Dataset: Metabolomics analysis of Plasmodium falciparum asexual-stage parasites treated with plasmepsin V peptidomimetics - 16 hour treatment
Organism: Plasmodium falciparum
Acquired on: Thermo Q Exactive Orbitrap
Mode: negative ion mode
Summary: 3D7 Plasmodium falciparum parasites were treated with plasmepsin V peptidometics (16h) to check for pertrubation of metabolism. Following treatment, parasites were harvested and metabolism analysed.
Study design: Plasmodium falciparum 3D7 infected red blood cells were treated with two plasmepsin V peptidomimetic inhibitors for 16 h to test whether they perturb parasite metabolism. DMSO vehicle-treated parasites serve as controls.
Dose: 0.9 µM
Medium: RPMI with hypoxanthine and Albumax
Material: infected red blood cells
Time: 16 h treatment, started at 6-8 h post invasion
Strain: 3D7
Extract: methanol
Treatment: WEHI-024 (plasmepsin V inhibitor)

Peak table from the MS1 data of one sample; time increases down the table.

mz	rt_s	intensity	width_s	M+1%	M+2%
122.957	201	6.1e4	5	-	-
236.105	201	5.6e4	9	-	-
323.905	201	4.8e4	7	-	-
124.972	202	9.6e4	18	-	-
102.990	202	9.6e4	49	-	-
1001.335	202	8.4e4	12	-	-
125.900	202	8.1e4	19	-	-
614.802	202	6.9e4	10	-	-
1085.308	202	6.5e4	11	-	-
100.972	202	6.1e4	5	-	-
228.969	202	5.7e4	15	-	-
100.997	202	4.5e4	6	-	-
663.807	203	1.1e5	37	-	-
163.964	203	6.1e4	6	-	-
719.098	203	5.2e4	12	-	-
150.998	203	4.7e4	9	-	-
485.853	204	8.3e4	5	32	-
1120.631	204	7.7e4	6	-	-
557.293	204	7.5e4	11	-	-
789.737	204	6.3e4	7	-	-
746.753	204	6.0e4	6	-	-
379.889	204	5.9e4	4	-	-
825.062	204	4.6e4	7	-	-
101.989	205	1.2e5	41	-	-
855.729	205	1.0e5	28	-	-
736.798	205	9.7e4	7	-	-
228.908	205	7.7e4	12	-	-
122.958	205	6.6e4	8	-	-
130.087	205	6.3e4	11	-	-
904.765	205	5.5e4	9	-	-
860.050	206	1.1e5	5	-	-
1003.673	206	1.1e5	7	-	-
613.300	206	9.2e4	19	-	-
1116.636	206	7.5e4	8	-	-
652.818	206	6.9e4	6	-	-
115.076	206	6.7e4	8	-	-
992.690	206	5.3e4	6	-	-
769.773	207	8.3e4	5	-	-
303.909	207	7.5e4	10	-	-
142.982	207	6.1e4	7	-	-
188.917	207	5.9e4	9	-	-
312.011	207	5.8e4	7	-	-
789.787	207	5.7e4	8	-	-
288.157	209	6.1e4	4	-	-
112.986	210	8.1e4	7	-	-
332.174	210	1.5e5	6	42	-
92.951	210	5.5e4	4	-	-
154.087	211	8.2e4	9	-	-
770.507	212	1.2e5	5	-	-
569.267	212	1.2e5	9	-	-
751.534	213	1.5e5	5	-	-
775.635	213	6.4e4	7	-	-
693.452	214	2.2e5	8	-	-
90.283	214	1.8e5	8	-	-
490.306	214	1.3e5	5	-	-
93.063	214	8.1e4	5	-	-
87.618	215	2.4e5	8	-	-
1022.459	215	2.4e5	7	-	-
709.519	215	2.2e5	7	-	-
596.473	215	1.8e5	10	-	-
411.770	215	1.5e5	10	-	-
944.525	215	9.5e4	5	-	-
228.920	215	6.4e4	6	-	-
473.282	216	1.5e5	6	-	-
239.141	216	1.5e5	5	-	-
622.489	217	2.1e5	7	49	-
92.725	217	2.1e5	12	-	-
402.746	217	2.0e5	15	-	-
914.479	217	1.9e5	14	-	-
225.172	217	8.7e4	7	-	-
95.170	217	6.7e4	8	-	-
93.174	217	6.3e4	7	-	-
670.458	218	2.4e5	4	-	-
694.459	218	2.2e5	6	-	-
92.615	218	1.6e5	10	-	-
375.225	218	1.2e5	9	-	-
866.592	218	1.1e5	7	-	-
512.884	218	1.1e5	14	-	-
1013.777	218	1.0e5	14	-	-
963.483	218	9.4e4	9	-	-
93.176	219	2.4e5	6	-	-
98.397	219	2.3e5	7	-	-
1000.475	219	2.1e5	15	-	-
537.890	219	1.9e5	6	-	-
648.469	219	1.8e5	9	-	-
225.149	219	1.3e5	10	-	-
727.459	219	1.1e5	16	-	-
92.066	219	8.9e4	8	-	-
1010.755	219	8.2e4	8	-	-
703.460	220	2.3e5	10	-	-
804.482	220	2.0e5	10	-	-
87.730	220	1.9e5	9	-	-
913.584	220	1.9e5	6	-	-
87.394	220	1.4e5	7	-	-
781.487	220	1.2e5	8	-	-
100.982	220	1.2e5	8	-	-
415.753	220	1.0e5	17	-	-
479.320	220	9.0e4	9	-	-
93.287	220	8.8e4	9	-	-
879.502	221	2.2e5	6	47	-
568.264	221	1.1e5	13	-	-
98.509	221	9.3e4	9	-	-
493.336	221	8.8e4	15	-	-
95.282	221	7.6e4	12	-	-
87.728	221	7.2e4	11	-	-
87.506	221	6.6e4	7	-	-
669.451	222	2.3e5	9	-	-
391.753	222	1.3e5	16	-	-
98.395	222	9.2e4	12	-	-
353.343	223	8.9e4	12	-	-
313.079	223	1.1e5	12	-	-
850.526	224	2.2e5	8	-	-
239.060	224	1.9e5	11	-	-
367.359	224	1.9e5	10	-	-
309.173	224	9.3e4	7	-	-
304.236	224	8.6e4	11	-	-
339.327	225	2.2e5	8	-	-
301.217	225	1.7e5	6	-	-
848.514	226	2.4e5	4	-	-
297.280	226	2.4e5	9	-	-
285.222	226	1.6e5	12	-	-
144.981	227	8.1e4	17	-	-
248.582	228	2.4e5	12	-	-
283.212	228	1.9e5	5	-	-
91.176	228	7.5e4	5	-	-
267.233	229	2.2e5	15	-	-
780.588	229	1.9e5	27	-	-
112.986	229	6.6e4	7	-	-
186.972	229	6.3e4	16	-	-
297.244	230	2.4e5	16	-	-
255.205	230	2.1e5	11	-	-
90.953	230	1.7e5	5	-	-
846.502	230	1.4e5	13	-	-
741.331	230	7.2e4	6	-	-
632.599	231	2.3e5	18	-	-
867.563	231	2.1e5	14	-	-
768.360	231	2.1e5	14	-	-
872.601	231	2.1e5	6	-	-
283.324	231	1.6e5	8	-	-
91.064	231	7.6e4	8	-	-
642.584	231	7.5e4	16	-	-
712.494	232	2.3e5	16	-	-
728.561	232	2.2e5	15	-	-
796.390	232	2.1e5	11	-	-
672.629	232	2.0e5	8	67	-
592.569	232	1.7e5	7	-	-
633.602	232	1.6e5	12	-	-
91.288	232	6.8e4	11	-	-
663.521	232	6.4e4	6	-	-
277.181	233	1.8e5	10	-	-
298.944	233	1.3e5	4	-	-
684.267	233	1.2e5	5	-	-
85.173	233	5.1e4	7	-	-
165.041	234	1.3e5	8	-	-
239.201	234	6.7e4	18	-	-
193.051	234	6.7e4	10	-	-
228.920	234	6.5e4	8	-	-
140.984	234	6.2e4	12	-	-
869.578	234	2.2e5	14	-	-
225.185	234	1.9e5	15	-	-
753.562	234	1.7e5	16	-	-
295.264	234	1.2e5	4	-	-
122.000	234	1.2e5	5	-	-
168.989	234	1.2e5	7	-	-
824.421	234	1.0e5	9	-	-
339.327	234	6.7e4	6	-	-
278.221	234	6.5e4	6	-	-
94.068	234	5.0e4	15	-	-
171.066	234	4.8e4	6	-	-
206.047	234	4.5e4	5	-	-
241.072	235	1.1e5	10	-	-
690.509	235	1.0e5	12	-	-
271.228	235	1.0e5	4	-	-
299.202	235	1.0e5	5	-	-
91.288	235	7.3e4	13	-	-
834.602	235	5.6e4	7	-	-
93.844	235	4.5e4	14	-	-
213.186	236	2.2e5	12	-	-
688.493	236	1.6e5	13	-	-
729.565	236	1.2e5	7	-	-
277.145	236	1.2e5	13	-	-
358.656	236	6.8e4	15	-	-
269.213	236	6.2e4	9	-	-
221.082	237	2.2e5	33	-	-
221.155	237	1.9e5	9	-	-
566.551	237	1.6e5	15	-	-
91.177	238	1.8e5	27	-	-
822.493	238	1.8e5	33	72	-
894.590	238	1.2e5	11	-	-
236.105	238	1.1e5	9	-	-
878.539	238	1.1e5	5	-	-
720.498	238	1.1e5	15	-	-
188.957	238	9.2e4	6	-	-
90.950	238	5.9e4	26	-	-
212.980	238	5.8e4	6	-	-
185.155	239	2.2e5	14	-	-
823.585	239	1.7e5	22	-	-
522.284	240	1.5e5	14	-	-
211.170	240	1.4e5	10	-	-
930.569	240	1.3e5	18	-	-
